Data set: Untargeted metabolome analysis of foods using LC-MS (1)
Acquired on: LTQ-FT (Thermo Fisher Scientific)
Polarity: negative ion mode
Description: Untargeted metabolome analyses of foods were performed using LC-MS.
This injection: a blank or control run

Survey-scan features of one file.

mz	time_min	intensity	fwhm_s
394.585	90.31	9.7e2	24
332.250	90.31	9.6e2	54
295.226	90.31	7.3e2	148
703.472	90.31	6.8e2	37
343.228	90.37	1.0e3	214
267.231	90.42	9.4e2	124
239.200	90.42	8.4e2	44
241.180	90.42	5.4e2	64
197.190	90.48	8.9e2	64
690.500	90.48	8.2e2	14
403.249	90.59	1.2e3	127
347.241	90.59	1.0e3	68
380.974	90.59	6.6e2	64
327.215	90.59	6.0e2	27
613.787	90.65	2.0e3	44
1104.788	90.65	8.3e2	31
596.327	90.65	6.8e2	24
424.949	90.71	1.2e3	61
211.206	90.71	7.7e2	144
690.528	90.76	2.1e3	33
613.809	90.76	2.0e3	67
789.174	90.76	1.5e3	47
552.429	90.76	1.3e3	33
1104.827	90.76	7.4e2	94
394.599	90.82	8.7e2	30
368.294	90.82	5.2e2	30
454.269	90.87	5.7e2	40
255.195	90.93	1.7e3	118
789.189	90.93	1.6e3	13
424.956	90.93	1.2e3	17
442.969	90.93	7.4e2	81
394.607	90.93	5.9e2	44
444.223	90.93	5.8e2	40
377.197	91.04	6.0e2	87
690.506	91.15	2.0e3	13
329.231	91.15	1.7e3	97
552.408	91.15	1.3e3	24
424.934	91.15	1.1e3	20
408.265	91.15	9.6e2	67
460.344	91.15	8.2e2	24
269.211	91.15	6.4e2	74
424.955	91.26	8.4e2	14
1465.927	91.26	6.4e2	17
426.239	91.32	7.9e2	87
613.800	91.38	2.1e3	17
789.158	91.38	1.6e3	23
552.421	91.38	1.5e3	20
424.943	91.38	1.2e3	20
394.589	91.38	1.2e3	67
1380.991	91.38	1.1e3	27
502.202	91.38	9.6e2	23
368.282	91.38	5.3e2	90
341.249	91.43	1.6e3	185
690.487	91.43	1.2e3	13
613.772	91.43	1.1e3	13
340.201	91.43	5.6e2	124
690.513	91.49	2.1e3	20
613.792	91.49	2.0e3	20
552.415	91.49	1.5e3	13
424.936	91.49	1.1e3	30
408.264	91.49	8.4e2	23
460.346	91.49	8.0e2	50
394.600	91.54	1.2e3	67
343.228	91.60	7.9e2	47
312.170	91.65	9.7e2	154
424.957	91.71	1.1e3	27
502.220	91.88	7.2e2	20
552.428	91.93	1.6e3	13
394.593	91.93	1.5e3	23
424.944	91.93	1.3e3	100
502.210	91.93	9.0e2	40
408.265	91.93	8.9e2	37
368.287	91.93	5.6e2	70
789.143	92.04	1.7e3	17
424.935	92.04	1.1e3	17
394.582	92.04	1.1e3	17
613.779	92.04	9.5e2	17
920.663	92.04	8.9e2	27
502.192	92.04	7.1e2	40
311.221	92.09	1.6e3	249
460.364	92.21	7.9e2	23
451.067	92.21	5.4e2	243
211.206	92.26	1.0e3	47
633.469	92.26	6.4e2	74
297.151	92.32	1.5e3	265
1104.817	92.32	9.1e2	24
426.239	92.32	5.8e2	37
273.206	92.38	1.7e3	57
789.165	92.38	1.7e3	27
424.941	92.38	1.1e3	10
460.355	92.38	8.0e2	64
619.489	92.38	5.8e2	60
340.201	92.38	5.4e2	40
454.269	92.38	5.4e2	34
315.252	92.43	1.4e3	174
597.448	92.43	5.2e2	47
357.208	92.49	6.4e2	34
475.228	92.49	5.7e2	23
430.244	92.49	5.2e2	70
665.476	92.49	5.2e2	17
690.502	92.54	1.7e3	27
613.766	92.54	8.8e2	17
211.206	92.54	8.1e2	34
394.570	92.54	6.4e2	17
552.395	92.54	6.4e2	23
300.260	92.54	5.4e2	113
552.403	92.60	1.6e3	17
394.576	92.60	1.3e3	13
424.928	92.60	1.3e3	17
460.338	92.60	1.1e3	13
227.164	92.65	7.0e2	47
1104.797	92.71	8.4e2	14
285.027	92.71	7.8e2	234
920.680	92.71	7.3e2	23
421.259	92.71	7.0e2	97
408.265	92.77	9.7e2	80
340.237	92.77	9.4e2	57
325.218	92.82	6.3e2	110
426.239	92.82	6.0e2	114
225.221	92.88	5.1e2	70
329.231	92.94	1.7e3	57
576.966	92.94	1.1e3	43
394.593	92.94	1.0e3	17
690.528	92.99	2.0e3	24
613.805	92.99	1.9e3	13
424.945	92.99	9.6e2	30
389.233	92.99	9.2e2	117
920.691	92.99	8.5e2	13
339.197	93.05	2.1e3	20
789.150	93.16	1.7e3	30
552.412	93.16	1.6e3	20
460.343	93.16	9.5e2	13
502.190	93.16	8.2e2	16
789.179	93.21	1.6e3	10
326.185	93.21	8.9e2	157
340.237	93.27	9.1e2	90
460.349	93.27	8.5e2	84
295.226	93.27	7.5e2	100
552.405	93.27	7.1e2	16
424.928	93.27	6.3e2	13
394.577	93.27	5.4e2	20
313.236	93.32	2.0e3	26
358.247	93.32	8.8e2	56
492.965	93.32	8.2e2	43
613.804	93.38	2.0e3	19
789.166	93.38	1.7e3	13
784.436	93.38	1.6e3	20
854.474	93.38	1.2e3	30
804.493	93.38	1.1e3	50
786.433	93.38	9.9e2	26
620.173	93.38	9.9e2	27
550.135	93.38	8.6e2	13
570.192	93.38	7.2e2	53
832.401	93.38	6.5e2	43
331.247	93.43	1.6e3	50
251.237	93.43	1.5e3	166
445.235	93.43	5.8e2	29
373.275	93.43	5.2e2	63
329.231	93.48	1.8e3	27
460.363	93.48	8.1e2	63
502.216	93.48	7.7e2	84
613.816	93.54	2.1e3	40
394.602	93.54	1.1e3	54
1381.024	93.54	1.1e3	44
285.205	93.54	5.5e2	100
789.201	93.60	1.4e3	20
613.829	93.65	1.9e3	17
326.185	93.65	1.0e3	54
394.607	93.65	9.2e2	23
424.962	93.65	9.1e2	57
502.227	93.65	8.2e2	24
460.376	93.65	7.8e2	17
789.184	93.71	1.6e3	43
407.280	93.71	1.4e3	157
312.170	93.71	1.1e3	104
1104.837	93.76	7.5e2	44
444.223	93.76	5.6e2	93
344.268	93.76	5.3e2	27
690.568	93.82	1.8e3	30
613.840	93.82	1.6e3	24
789.218	93.82	1.2e3	30
357.207	93.82	5.8e2	103
368.307	93.82	5.3e2	34
460.368	93.88	9.3e2	31
454.270	93.88	5.8e2	24
552.437	93.93	1.4e3	27
424.955	93.93	1.1e3	57
298.245	93.93	5.5e2	107
311.221	93.99	1.3e3	90
325.254	93.99	5.7e2	94
552.456	94.05	1.1e3	30
394.612	94.05	1.1e3	17
424.966	94.05	9.8e2	14
690.555	94.10	1.9e3	14
789.202	94.10	1.3e3	14
249.148	94.10	6.2e2	20
480.956	94.10	5.9e2	34
403.212	94.16	6.8e2	64
329.231	94.22	2.1e3	37
613.795	94.22	1.9e3	27
